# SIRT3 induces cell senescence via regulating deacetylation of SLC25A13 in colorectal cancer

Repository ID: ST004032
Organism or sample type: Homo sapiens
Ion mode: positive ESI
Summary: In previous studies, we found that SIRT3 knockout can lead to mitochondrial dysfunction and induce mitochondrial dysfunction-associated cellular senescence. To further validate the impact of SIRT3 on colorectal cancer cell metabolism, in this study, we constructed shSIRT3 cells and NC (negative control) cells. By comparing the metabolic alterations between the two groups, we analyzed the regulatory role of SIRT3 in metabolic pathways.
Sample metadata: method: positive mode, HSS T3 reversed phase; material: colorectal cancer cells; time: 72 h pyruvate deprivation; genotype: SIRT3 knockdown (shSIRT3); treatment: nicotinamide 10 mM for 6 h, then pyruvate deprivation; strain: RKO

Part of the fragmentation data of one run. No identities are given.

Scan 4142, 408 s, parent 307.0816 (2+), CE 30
130.0494: 1000,
84.0447: 980,
231.0423: 312,
76.0397: 257,
177.0321: 245,
355.0721: 232,
179.0477: 179,
235.0197: 146,
275.5659: 100,
243.0423: 95,
162.0210: 94,
257.0759: 92,
131.0446: 84,
298.5684: 64,
307.0815: 61,
76.0219: 57,
209.0037: 53,
211.0193: 53

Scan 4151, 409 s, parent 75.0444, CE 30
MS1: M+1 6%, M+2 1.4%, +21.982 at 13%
75.0445: 1000,
57.0341: 79,
58.0294: 11,
56.9653: 8

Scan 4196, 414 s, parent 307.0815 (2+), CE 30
84.0446: 1000,
130.0494: 966,
231.0423: 336,
177.0321: 261,
76.0397: 241,
179.0477: 209,
355.0721: 209,
235.0192: 160,
243.0423: 94,
257.0751: 94,
162.0212: 81,
131.0446: 79,
76.0219: 74,
275.5653: 70,
211.0195: 58,
209.0039: 54,
298.5676: 53,
199.0705: 51

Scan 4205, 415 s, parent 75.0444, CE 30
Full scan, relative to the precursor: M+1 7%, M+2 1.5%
75.0445: 1000,
57.0341: 85,
58.0294: 15,
58.0656: 7

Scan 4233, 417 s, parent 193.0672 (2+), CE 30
136.0612: 1000,
170.0645: 397,
56.0501: 395,
88.0218: 190,
284.0798: 119,
164.9838: 57,
61.0112: 54,
170.5661: 51,
236.0768: 50,
137.0661: 41,
115.0211: 28,
97.0284: 25,
135.0435: 23,
113.0231: 20

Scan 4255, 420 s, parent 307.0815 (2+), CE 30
130.0494: 1000,
84.0446: 977,
231.0423: 349,
76.0397: 273,
177.0320: 246,
355.0721: 246,
179.0477: 195,
235.0191: 170,
162.0212: 106,
243.0422: 98,
257.0754: 89,
76.0219: 80,
275.5662: 76,
211.0194: 73,
131.0445: 66,
209.0043: 58,
140.0157: 52,
233.0587: 51

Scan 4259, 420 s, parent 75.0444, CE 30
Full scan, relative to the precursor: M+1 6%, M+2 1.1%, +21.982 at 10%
75.0444: 1000,
57.0341: 86,
58.0293: 14,
58.0657: 7,
56.9653: 6

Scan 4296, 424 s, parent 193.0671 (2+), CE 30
136.0612: 1000,
170.0645: 429,
56.0501: 396,
88.0217: 202,
284.0796: 107,
170.5660: 66,
61.0112: 48,
236.0765: 42,
137.0657: 36,
164.9837: 34,
115.0211: 29,
135.0436: 20

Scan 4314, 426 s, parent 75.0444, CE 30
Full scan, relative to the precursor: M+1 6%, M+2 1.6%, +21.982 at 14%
75.0444: 1000,
57.0341: 81,
58.0294: 12,
58.0657: 10,
56.9653: 7,
55.0547: 5

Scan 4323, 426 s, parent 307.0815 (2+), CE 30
130.0494: 1000,
84.0446: 961,
231.0423: 308,
177.0320: 256,
76.0397: 255,
179.0477: 230,
355.0721: 222,
235.0196: 140,
162.0211: 118,
243.0419: 101,
76.0219: 100,
257.0755: 95,
131.0446: 72,
275.5661: 67,
211.0194: 67,
140.0160: 65,
209.0040: 61,
233.0586: 55

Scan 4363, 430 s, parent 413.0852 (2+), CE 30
130.0494: 1000,
84.0447: 615,
177.0320: 368,
208.0594: 316,
231.0425: 310,
76.0397: 242,
355.0717: 232,
74.0063: 205,
97.0285: 193,
243.0426: 171,
81.0339: 169,
98.9843: 169,
235.0195: 131,
413.0858: 108,
386.0996: 102,
346.0870: 98,
140.0161: 98,
67.9942: 97

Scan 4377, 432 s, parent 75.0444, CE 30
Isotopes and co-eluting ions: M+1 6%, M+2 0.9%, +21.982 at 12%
75.0444: 1000,
57.0341: 125,
58.0293: 24,
58.0656: 14,
56.9654: 8

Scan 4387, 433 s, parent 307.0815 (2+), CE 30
130.0494: 1000,
84.0446: 969,
231.0423: 323,
179.0477: 264,
177.0320: 243,
355.0721: 229,
76.0396: 225,
235.0195: 142,
162.0213: 130,
76.0219: 121,
243.0420: 97,
257.0751: 96,
131.0445: 86,
233.0586: 76,
275.5655: 73,
298.5693: 57,
140.0158: 56,
211.0194: 48

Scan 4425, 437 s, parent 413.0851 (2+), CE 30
130.0494: 1000,
84.0446: 662,
177.0320: 365,
208.0594: 303,
76.0397: 293,
231.0424: 289,
74.0063: 230,
97.0285: 227,
355.0711: 193,
243.0423: 188,
98.9842: 177,
81.0338: 147,
235.0196: 138,
386.0995: 112,
226.0704: 107,
413.0860: 106,
67.9945: 90,
346.0865: 87

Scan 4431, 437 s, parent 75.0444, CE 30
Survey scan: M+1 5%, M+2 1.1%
75.0444: 1000,
57.0341: 92,
58.0293: 16,
57.0534: 12,
58.0656: 12,
56.9654: 5

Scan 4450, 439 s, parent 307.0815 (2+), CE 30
130.0494: 1000,
84.0446: 968,
179.0476: 280,
231.0422: 275,
76.0397: 261,
177.0320: 240,
355.0721: 207,
235.0195: 152,
162.0212: 149,
76.0219: 123,
243.0425: 102,
257.0757: 82,
275.5660: 78,
131.0446: 75,
233.0578: 55,
142.0496: 50,
307.0812: 49,
298.5685: 47

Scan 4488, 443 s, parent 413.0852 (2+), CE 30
130.0494: 1000,
84.0446: 604,
177.0320: 384,
208.0595: 336,
231.0422: 273,
76.0396: 271,
74.0063: 250,
355.0713: 243,
97.0285: 231,
243.0423: 195,
98.9843: 161,
81.0337: 144,
226.0699: 107,
386.0992: 103,
235.0195: 103,
346.0860: 90,
421.0833: 88,
230.0414: 88

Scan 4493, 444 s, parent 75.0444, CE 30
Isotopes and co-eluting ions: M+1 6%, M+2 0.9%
75.0445: 1000,
57.0341: 100,
58.0294: 14,
58.0658: 9,
56.9653: 6

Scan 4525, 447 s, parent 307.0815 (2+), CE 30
130.0495: 1000,
84.0447: 976,
231.0423: 331,
179.0477: 303,
177.0321: 276,
76.0397: 256,
355.0725: 212,
235.0192: 167,
162.0213: 164,
76.0220: 148,
243.0423: 101,
233.0579: 87,
257.0758: 86,
275.5666: 72,
131.0444: 68,
211.0200: 62,
209.0037: 53,
199.0706: 52

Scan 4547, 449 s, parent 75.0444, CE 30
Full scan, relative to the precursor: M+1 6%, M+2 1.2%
75.0444: 1000,
57.0341: 77,
58.0293: 11,
58.0657: 6,
56.9653: 5,
55.0548: 5

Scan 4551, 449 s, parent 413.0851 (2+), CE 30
130.0494: 1000,
84.0447: 725,
177.0321: 407,
208.0596: 323,
231.0423: 293,
76.0397: 271,
97.0285: 232,
74.0063: 228,
355.0711: 223,
243.0426: 166,
98.9842: 165,
81.0338: 151,
235.0192: 129,
346.0879: 107,
413.0853: 100,
386.0997: 98,
421.0804: 90,
520.0975: 90

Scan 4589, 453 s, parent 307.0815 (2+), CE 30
130.0495: 1000,
84.0447: 909,
179.0477: 399,
231.0424: 299,
177.0321: 269,
76.0397: 259,
162.0213: 217,
76.0219: 214,
355.0725: 204,
235.0198: 163,
257.0751: 111,
243.0421: 104,
275.5658: 84,
233.0583: 82,
211.0195: 67,
199.0703: 63,
131.0446: 63,
298.5692: 60

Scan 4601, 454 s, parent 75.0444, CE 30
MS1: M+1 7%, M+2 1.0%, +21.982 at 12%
75.0444: 1000,
57.0341: 80,
58.0656: 11,
58.0293: 9

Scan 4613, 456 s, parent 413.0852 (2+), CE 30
130.0495: 1000,
84.0446: 635,
177.0320: 405,
208.0596: 310,
231.0423: 303,
76.0397: 292,
97.0285: 241,
74.0063: 230,
355.0713: 216,
243.0425: 175,
98.9842: 151,
81.0338: 140,
235.0193: 111,
386.0995: 103,
413.0876: 100,
421.0834: 98,
230.0412: 97,
226.0702: 94

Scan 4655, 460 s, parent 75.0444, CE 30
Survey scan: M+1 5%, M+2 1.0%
75.0445: 1000,
57.0341: 75,
58.0657: 7,
58.0294: 7

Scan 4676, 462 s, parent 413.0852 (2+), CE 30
130.0494: 1000,
84.0446: 647,
177.0321: 417,
231.0424: 314,
208.0596: 310,
76.0397: 251,
355.0706: 249,
97.0285: 223,
74.0063: 219,
243.0422: 178,
98.9842: 144,
81.0338: 137,
226.0700: 122,
346.0866: 115,
413.0860: 114,
235.0195: 114,
230.0410: 107,
421.0836: 98

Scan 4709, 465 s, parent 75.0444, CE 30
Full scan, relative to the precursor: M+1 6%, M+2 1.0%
75.0445: 1000,
57.0341: 80,
58.0293: 13,
58.0656: 11

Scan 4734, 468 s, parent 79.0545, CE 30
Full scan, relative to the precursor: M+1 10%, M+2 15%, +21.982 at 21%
79.0546: 1000,
63.9983: 336,
53.0392: 198,
56.9654: 167,
61.0112: 124,
53.0028: 108,
77.0390: 79,
76.5155: 48,
51.0237: 44,
67.5102: 43,
62.0190: 30,
53.9980: 17,
50.0157: 8

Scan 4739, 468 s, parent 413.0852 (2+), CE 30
130.0494: 1000,
84.0447: 619,
177.0320: 365,
208.0595: 308,
231.0424: 303,
76.0397: 267,
74.0063: 235,
355.0711: 217,
97.0285: 214,
243.0419: 185,
81.0338: 158,
98.9842: 145,
235.0196: 119,
413.0852: 102,
140.0159: 98,
226.0696: 98,
386.0995: 90,
346.0871: 86

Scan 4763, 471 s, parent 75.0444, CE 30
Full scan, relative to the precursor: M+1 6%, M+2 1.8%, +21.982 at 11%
75.0445: 1000,
57.0341: 66,
58.0293: 10,
58.0656: 6

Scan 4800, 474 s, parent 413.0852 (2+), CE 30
130.0494: 1000,
84.0446: 624,
177.0320: 359,
208.0595: 353,
231.0423: 282,
76.0397: 272,
74.0063: 235,
97.0285: 230,
355.0712: 229,
243.0424: 162,
98.9842: 155,
81.0338: 130,
235.0192: 130,
346.0865: 112,
226.0701: 104,
386.0988: 95,
421.0815: 92,
413.0850: 91

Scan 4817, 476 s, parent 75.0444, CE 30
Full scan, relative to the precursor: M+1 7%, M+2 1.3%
75.0445: 1000,
57.0341: 94,
58.0293: 15,
58.0656: 7

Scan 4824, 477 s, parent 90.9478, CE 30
72.9375: 1000,
90.9479: 582,
65.0391: 398,
73.0472: 295,
56.9654: 120,
63.0332: 73,
73.0845: 41

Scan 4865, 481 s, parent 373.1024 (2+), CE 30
130.0494: 1000,
84.0446: 780,
129.1018: 553,
177.0320: 358,
208.0595: 328,
76.0397: 281,
81.0338: 260,
74.0063: 238,
243.0423: 236,
231.0422: 232,
116.0704: 187,
386.0998: 181,
346.0874: 141,
164.0700: 117,
355.0692: 113,
70.0656: 109,
235.0193: 108,
245.0584: 108

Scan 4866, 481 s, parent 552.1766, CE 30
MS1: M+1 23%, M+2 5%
152.0561: 1000,
284.0976: 67,
137.0452: 39,
153.0608: 34

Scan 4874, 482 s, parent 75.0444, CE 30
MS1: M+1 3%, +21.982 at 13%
75.0444: 1000,
57.0341: 113,
58.0294: 26,
68.3695: 23,
58.0657: 16,
58.9955: 7,
58.0374: 5

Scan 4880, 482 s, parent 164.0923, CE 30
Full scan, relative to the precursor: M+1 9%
164.0924: 1000,
153.0398: 10,
123.0437: 6,
67.9946: 6

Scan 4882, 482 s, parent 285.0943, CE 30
152.0560: 1000,
153.0592: 733,
153.0398: 94,
154.0601: 29

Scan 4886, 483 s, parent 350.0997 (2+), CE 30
203.0475: 1000,
118.0319: 557,
130.0494: 260,
221.0579: 247,
84.0446: 244,
219.0753: 235,
146.0264: 216,
76.0219: 175,
350.1002: 143,
162.0211: 119,
275.0682: 103,
100.0215: 97,
76.0396: 94,
179.0476: 91,
204.0507: 63,
245.0580: 56,
156.0647: 55,
70.0656: 44

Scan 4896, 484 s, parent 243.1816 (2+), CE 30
193.1376: 1000,
243.1818: 698,
102.0913: 508,
345.2365: 312,
202.1064: 287,
123.1165: 275,
102.0549: 271,
193.6393: 178,
302.1946: 161,
85.0650: 156,
57.0705: 134,
173.1220: 119,
84.0810: 113,
146.0804: 104,
62.0606: 100,
215.1512: 96,
70.0655: 95,
164.6087: 92

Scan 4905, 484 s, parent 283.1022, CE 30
152.0560: 1000,
137.0453: 28

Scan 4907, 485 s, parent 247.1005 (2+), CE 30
118.0860: 1000,
72.0812: 824,
84.0446: 545,
158.1169: 509,
130.0494: 344,
112.1119: 261,
184.0961: 251,
230.1012: 238,
201.1586: 189,
192.5822: 176,
215.5848: 171,
224.0978: 131,
179.0477: 114,
76.0397: 91,
141.0687: 85,
162.0213: 72,
76.0220: 72,
86.0966: 71

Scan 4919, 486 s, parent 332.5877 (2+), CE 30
130.0494: 1000,
84.0446: 682,
437.1498: 431,
86.0967: 361,
283.5995: 357,
76.0397: 282,
261.1255: 242,
84.0811: 218,
158.1169: 196,
215.1379: 183,
287.1584: 181,
334.1230: 180,
70.0656: 171,
252.0839: 164,
246.0843: 151,
136.0611: 139,
129.1016: 120,
72.0811: 120

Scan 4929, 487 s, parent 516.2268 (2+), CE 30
274.0908: 1000,
204.0857: 557,
126.0545: 547,
189.1224: 512,
121.0280: 409,
167.0332: 376,
375.2213: 339,
186.0754: 338,
197.0435: 320,
366.1382: 304,
72.0813: 269,
187.1064: 264,
286.1737: 221,
179.0333: 174,
159.1124: 161,
292.0995: 159,
84.0446: 142,
144.0648: 134

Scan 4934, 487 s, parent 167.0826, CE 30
121.0839: 1000,
120.0805: 173,
132.0519: 42,
122.0873: 25

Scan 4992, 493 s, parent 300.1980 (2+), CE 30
193.1376: 1000,
300.1960: 755,
136.0612: 608,
143.0935: 579,
123.1165: 524,
102.0913: 499,
216.1220: 423,
250.1530: 356,
202.1064: 355,
193.6393: 203,
302.1945: 159,
81.0702: 155,
159.0644: 140,
245.1483: 135,
116.0703: 122,
85.0650: 108,
70.0656: 106,
57.0705: 103

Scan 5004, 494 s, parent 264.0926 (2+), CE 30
192.1010: 1000,
120.0805: 672,
146.0958: 640,
84.0446: 563,
179.0476: 350,
130.0494: 253,
209.5742: 236,
76.0219: 223,
232.5766: 221,
103.0540: 215,
241.0898: 213,
233.0576: 209,
131.0484: 207,
162.0213: 206,
76.0396: 192,
122.0709: 146,
98.0601: 133,
158.0607: 131

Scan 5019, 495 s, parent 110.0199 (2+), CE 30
87.0042: 1000,
88.0044: 600,
97.0096: 597,
113.9635: 237,
96.0094: 187,
131.9737: 155,
115.9639: 149,
98.5121: 139,
99.5123: 105,
69.0703: 104,
133.9740: 99,
82.0654: 95,
77.9991: 72,
106.0147: 65,
87.5059: 59,
116.9719: 56,
55.0548: 54,
86.5057: 54

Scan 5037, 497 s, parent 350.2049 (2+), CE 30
143.0935: 1000,
202.1064: 749,
250.1530: 664,
243.1453: 631,
123.1165: 473,
350.2049: 345,
216.1220: 308,
243.6470: 171,
250.6547: 159,
145.0490: 151,
143.5951: 144,
159.0645: 125,
81.0702: 122,
156.1013: 88,
184.1324: 79,
84.0810: 78,
324.2149: 69,
115.0387: 66

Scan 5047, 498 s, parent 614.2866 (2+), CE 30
274.0907: 1000,
456.2794: 468,
357.2114: 457,
167.0332: 336,
286.1746: 335,
121.0281: 294,
204.0857: 280,
126.0546: 254,
197.0437: 250,
187.1068: 213,
292.1012: 210,
339.2010: 164,
186.0753: 163,
116.0704: 142,
438.2688: 142,
179.0332: 129,
275.0940: 111,
138.0544: 106

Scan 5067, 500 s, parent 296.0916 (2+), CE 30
196.0544: 1000,
251.5680: 811,
84.0447: 526,
130.0494: 521,
195.0466: 292,
179.0476: 218,
76.0397: 204,
308.0894: 200,
164.0930: 197,
252.0695: 197,
136.0612: 167,
228.5654: 162,
73.0289: 159,
307.0815: 159,
120.0804: 156,
120.0112: 147,
229.0335: 145,
232.0501: 139

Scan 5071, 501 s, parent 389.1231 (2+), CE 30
130.0494: 1000,
84.0446: 541,
355.0760: 160,
76.0397: 146,
324.6021: 88,
112.0392: 83,
213.9980: 70,
373.0866: 69,
270.0603: 67,
519.1550: 67,
253.0336: 61,
502.1282: 61,
199.0703: 53,
273.0891: 51,
222.0700: 48,
399.1023: 45,
57.0705: 44,
427.0971: 41

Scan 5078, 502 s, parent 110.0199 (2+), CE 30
87.0043: 1000,
88.0044: 588,
97.0096: 568,
113.9635: 219,
96.0094: 170,
131.9738: 160,
115.9638: 148,
98.5121: 131,
99.5123: 112,
77.9990: 96,
133.9740: 79,
69.0704: 72,
82.0654: 64,
87.5061: 56,
55.0548: 54,
86.5058: 53,
116.9718: 51,
106.0148: 50

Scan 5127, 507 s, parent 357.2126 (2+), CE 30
250.1530: 1000,
143.0935: 696,
216.1220: 613,
123.1165: 411,
202.1063: 335,
357.2123: 300,
250.6547: 266,
159.0645: 209,
81.0702: 121,
115.0387: 118,
143.5952: 117,
416.2257: 112,
184.1324: 97,
84.0810: 87,
459.2675: 73,
156.1014: 66,
324.2151: 62,
99.0442: 61

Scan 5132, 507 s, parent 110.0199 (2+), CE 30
87.0042: 1000,
88.0044: 590,
97.0096: 495,
113.9634: 202,
96.0094: 164,
115.9638: 130,
131.9737: 128,
98.5120: 120,
99.5122: 111,
133.9741: 89,
77.9990: 82,
69.0703: 62,
116.9716: 58,
82.0654: 58,
106.0146: 49,
87.5056: 48,
86.5057: 38,
68.0500: 34

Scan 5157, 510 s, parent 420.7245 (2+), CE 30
86.0966: 1000,
132.1014: 469,
110.0711: 423,
596.2638: 179,
102.0549: 177,
136.0612: 157,
60.0449: 144,
467.2227: 141,
267.1073: 130,
323.1697: 129,
74.0604: 127,
130.0494: 105,
709.3470: 74,
213.0861: 62,
560.2428: 59,
597.2664: 55,
72.0812: 55,
237.1331: 54

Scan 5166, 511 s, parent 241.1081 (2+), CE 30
160.0419: 1000,
84.0810: 820,
130.0858: 347,
114.0370: 249,
147.1122: 207,
91.0544: 162,
141.1015: 153,
217.0633: 111,
220.0417: 71,
204.1332: 61,
161.0458: 57,
70.0655: 38,
176.0696: 38,
85.0844: 38,
87.0266: 33,
116.0704: 32,
129.1017: 30,
195.0757: 29

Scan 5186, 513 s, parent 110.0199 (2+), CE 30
87.0043: 1000,
97.0096: 482,
88.0044: 460,
113.9635: 215,
96.0094: 203,
131.9738: 128,
98.5121: 128,
115.9638: 115,
99.5122: 90,
77.9991: 82,
133.9740: 70,
106.0148: 64,
82.0654: 55,
87.5059: 54,
69.0703: 52,
86.5057: 52,
55.0548: 41,
116.9718: 37

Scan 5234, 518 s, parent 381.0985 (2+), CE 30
160.0420: 1000,
298.0510: 238,
114.0370: 195,
231.0423: 151,
177.0320: 145,
217.0632: 123,
130.0494: 107,
176.0699: 91,
220.0416: 67,
235.0194: 65,
161.0457: 57,
473.1139: 56,
122.0267: 56,
527.1237: 54,
70.0656: 36,
295.0733: 31,
116.0704: 30,
91.0543: 29

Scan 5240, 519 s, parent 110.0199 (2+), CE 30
87.0042: 1000,
88.0044: 486,
97.0096: 475,
113.9635: 217,
96.0094: 176,
131.9737: 160,
98.5120: 132,
115.9638: 128,
99.5122: 89,
77.9991: 74,
133.9741: 74,
106.0147: 51,
69.0703: 51,
87.5052: 41,
116.9715: 40,
82.0655: 39,
55.0548: 34,
86.5055: 34

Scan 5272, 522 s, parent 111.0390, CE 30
88.0044: 1000,
97.0096: 987,
89.0021: 315,
98.0072: 278,
69.0703: 106,
106.0147: 93,
55.0548: 72,
78.9991: 57,
87.0042: 46,
68.0499: 43,
69.0338: 35,
83.0495: 29,
83.0606: 28,
95.0126: 26,
84.0810: 24,
84.0446: 23,
70.9422: 22,
94.0290: 21

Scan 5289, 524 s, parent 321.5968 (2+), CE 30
160.0420: 1000,
114.0370: 279,
91.0544: 205,
336.0995: 192,
218.0583: 182,
179.0477: 161,
233.0574: 146,
217.0631: 122,
76.0219: 118,
162.0213: 95,
308.0897: 84,
161.0457: 57,
220.0409: 54,
176.0698: 48,
290.0961: 48,
130.0494: 45,
408.1194: 44,
70.0657: 38

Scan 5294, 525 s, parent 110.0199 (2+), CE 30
87.0043: 1000,
88.0044: 454,
97.0096: 442,
113.9635: 212,
96.0094: 154,
131.9737: 127,
98.5121: 122,
115.9638: 114,
99.5123: 92,
77.9990: 77,
133.9740: 54,
87.5057: 52,
106.0148: 46,
69.0704: 45,
82.0654: 44,
86.5058: 37,
116.9714: 34,
68.0499: 30

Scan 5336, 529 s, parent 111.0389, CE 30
97.0096: 1000,
88.0044: 992,
89.0021: 280,
98.0072: 242,
69.0703: 155,
106.0147: 101,
55.0548: 63,
87.0042: 44,
78.9992: 43,
68.0500: 36,
83.0493: 30,
107.0126: 24

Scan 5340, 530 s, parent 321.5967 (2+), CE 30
160.0419: 1000,
114.0370: 261,
336.0992: 211,
218.0583: 189,
91.0544: 182,
179.0477: 162,
233.0576: 135,
217.0631: 119,
76.0219: 116,
162.0212: 99,
308.0892: 78,
220.0412: 64,
161.0459: 60,
176.0699: 50,
290.0954: 46,
408.1209: 45,
70.0655: 40,
116.0163: 35

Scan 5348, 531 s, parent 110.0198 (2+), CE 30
87.0043: 1000,
88.0044: 507,
97.0096: 505,
113.9635: 250,
96.0094: 162,
131.9737: 151,
98.5121: 136,
115.9640: 115,
77.9990: 104,
99.5122: 87,
69.0704: 77,
133.9742: 68,
87.5058: 62,
82.0654: 48,
106.0148: 48,
116.9716: 45,
55.0549: 44,
108.5171: 39

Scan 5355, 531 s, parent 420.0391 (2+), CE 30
136.0612: 1000,
315.1069: 114,
285.0969: 80,
394.9824: 76,
243.0864: 75,
493.0172: 73,
481.9534: 49,
401.9875: 47,
137.0657: 44,
510.0206: 43,
348.0685: 29,
494.0235: 28,
287.9562: 26,
448.9931: 26,
97.0286: 22,
316.1114: 22

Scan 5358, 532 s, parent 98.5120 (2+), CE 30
81.0702: 1000,
79.0545: 222,
55.0548: 150,
87.0043: 115,
70.0656: 85,
57.0341: 51,
100.0757: 47,
53.0392: 45,
71.0495: 41,
56.9654: 37,
88.0045: 34,
116.9944: 32,
113.9634: 31,
131.9740: 26,
68.9263: 24,
97.0096: 22,
55.0185: 20

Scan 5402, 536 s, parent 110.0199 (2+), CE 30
87.0043: 1000,
88.0044: 492,
97.0096: 474,
113.9634: 205,
96.0094: 157,
131.9737: 135,
115.9638: 129,
98.5120: 127,
99.5123: 98,
77.9990: 83,
133.9741: 65,
116.9717: 46,
106.0146: 44,
87.5060: 44,
82.0654: 41,
69.0703: 41,
86.5058: 35,
108.5175: 27

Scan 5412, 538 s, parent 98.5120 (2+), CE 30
81.0702: 1000,
79.0545: 232,
55.0548: 118,
87.0042: 81,
70.0656: 59,
57.0341: 50,
71.0496: 37,
88.0044: 35,
56.9654: 34,
53.0391: 33,
113.9633: 31,
97.0094: 27,
71.0608: 26,
116.9945: 22,
100.0760: 22

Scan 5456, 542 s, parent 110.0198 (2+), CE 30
87.0042: 1000,
88.0044: 500,
97.0096: 451,
113.9634: 207,
96.0094: 156,
131.9737: 149,
98.5121: 121,
115.9639: 114,
77.9990: 87,
99.5123: 83,
133.9742: 63,
106.0147: 47,
87.5056: 41,
116.9715: 41,
69.0703: 39,
108.5175: 36,
86.5058: 33,
82.0654: 30

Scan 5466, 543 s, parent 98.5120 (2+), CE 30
81.0702: 1000,
79.0546: 208,
55.0548: 128,
87.0042: 90,
70.0656: 81,
57.0340: 52,
56.9654: 43,
71.0496: 43,
53.0392: 42,
100.0759: 35,
88.0044: 32,
116.9946: 32,
131.9737: 26,
113.9637: 24,
97.0096: 24

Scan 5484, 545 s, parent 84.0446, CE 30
84.0446: 1000,
56.0501: 245,
53.0027: 35,
67.0546: 9,
57.0341: 6

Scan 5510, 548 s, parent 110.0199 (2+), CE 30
87.0043: 1000,
97.0096: 537,
88.0044: 519,
113.9635: 231,
96.0094: 199,
115.9638: 140,
131.9738: 135,
98.5121: 117,
99.5123: 98,
77.9991: 93,
133.9741: 72,
87.5056: 64,
86.5059: 62,
106.0146: 46,
116.9716: 43,
69.0704: 41,
108.5173: 35,
82.0655: 31
